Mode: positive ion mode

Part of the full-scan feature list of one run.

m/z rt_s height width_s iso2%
604.107 249 1.3e1 6 -
1168.205 250 3.1e1 3 -
650.058 250 4.0e1 3 -
598.146 250 1.5e1 3 -
651.069 251 3.6e1 3 -
549.128 251 3.3e1 3 -
102.095 251 2.5e1 8 -
613.140 251 8.1e0 4 -
115.964 252 1.3e1 3 -
185.985 252 1.2e1 5 -
100.512 252 8.1e0 4 -
182.986 252 2.0e1 11 -
634.089 253 9.1e0 3 -
655.184 253 1.6e1 3 -
479.116 253 1.4e1 3 -
110.021 253 9.1e0 4 -
485.109 254 3.2e1 3 -
495.111 254 3.1e1 4 -
517.048 254 3.0e1 3 -
516.033 254 2.4e1 4 -
112.019 254 1.7e1 7 -
158.000 254 9.1e0 5 -
155.006 255 3.0e1 7 -
461.114 255 3.0e1 3 -
112.015 255 1.5e1 19 -
611.149 256 2.1e1 2 -
1190.325 257 2.6e1 3 -
757.216 257 2.2e1 5 -
621.610 257 9.1e0 3 -
143.962 257 7.1e0 4 -
633.119 257 3.8e1 4 -
738.078 257 1.9e1 3 -
326.048 257 1.4e1 4 -
945.653 258 2.7e1 3 -
595.385 258 2.6e1 3 -
634.113 258 1.3e1 2 -
531.053 258 1.3e1 3 -
694.058 258 1.4e1 4 -
622.158 258 1.0e1 4 -
115.963 260 1.1e1 5 -
611.166 261 2.3e1 7 -
100.509 261 1.1e1 12 -
114.973 261 1.0e1 6 -
128.953 262 3.9e1 8 -
201.010 262 2.7e1 4 -
169.981 262 1.0e1 8 -
612.147 262 8.1e0 5 -
197.085 263 2.5e1 4 -
741.219 263 1.7e1 3 -
155.003 263 3.6e1 5 -
105.034 263 3.5e1 3 -
594.154 263 8.1e0 5 -
494.122 263 6.1e0 5 -
111.021 264 3.3e1 23 -
137.059 264 7.0e0 3 -
801.193 264 1.5e1 4 -
630.224 264 1.3e1 5 -
139.963 264 1.0e1 6 -
681.096 265 4.4e1 3 -
340.053 265 1.4e1 5 -
613.127 266 5.3e0 7 -
155.039 266 2.3e1 3 -
623.170 266 8.1e0 3 -
609.184 267 2.3e1 4 -
593.142 267 1.2e1 5 -
745.090 267 7.6e0 4 -
541.208 267 7.5e0 4 -
1123.187 267 3.0e1 3 -
588.038 267 2.9e1 4 -
562.099 267 2.2e1 3 -
235.177 267 1.7e1 4 -
574.107 267 1.1e1 4 -
371.148 267 5.1e0 4 -
481.227 268 3.7e1 3 -
590.046 268 7.1e0 4 -
142.967 268 8.1e0 4 -
155.001 269 3.7e1 12 -
804.775 269 1.0e1 6 -
171.998 269 8.3e0 2 -
582.159 269 3.7e1 3 -
737.073 269 3.3e1 4 -
209.081 269 9.1e0 6 -
112.020 270 1.6e1 8 -
737.408 270 1.7e1 4 -
597.154 271 2.7e1 4 -
117.958 271 6.5e0 4 -
336.194 272 3.5e1 2 -
628.194 272 6.3e0 4 -
173.129 272 6.1e0 3 -
111.518 272 5.1e0 6 -
201.008 272 2.3e1 5 -
114.971 272 1.0e1 3 -
107.078 272 7.6e0 3 -
130.972 273 3.8e1 7 -
532.008 273 1.6e1 4 -
100.506 273 9.1e0 7 -
110.020 273 1.6e1 13 -
313.082 273 1.3e1 4 -
577.152 274 3.1e1 5 -
159.963 275 1.2e1 4 -
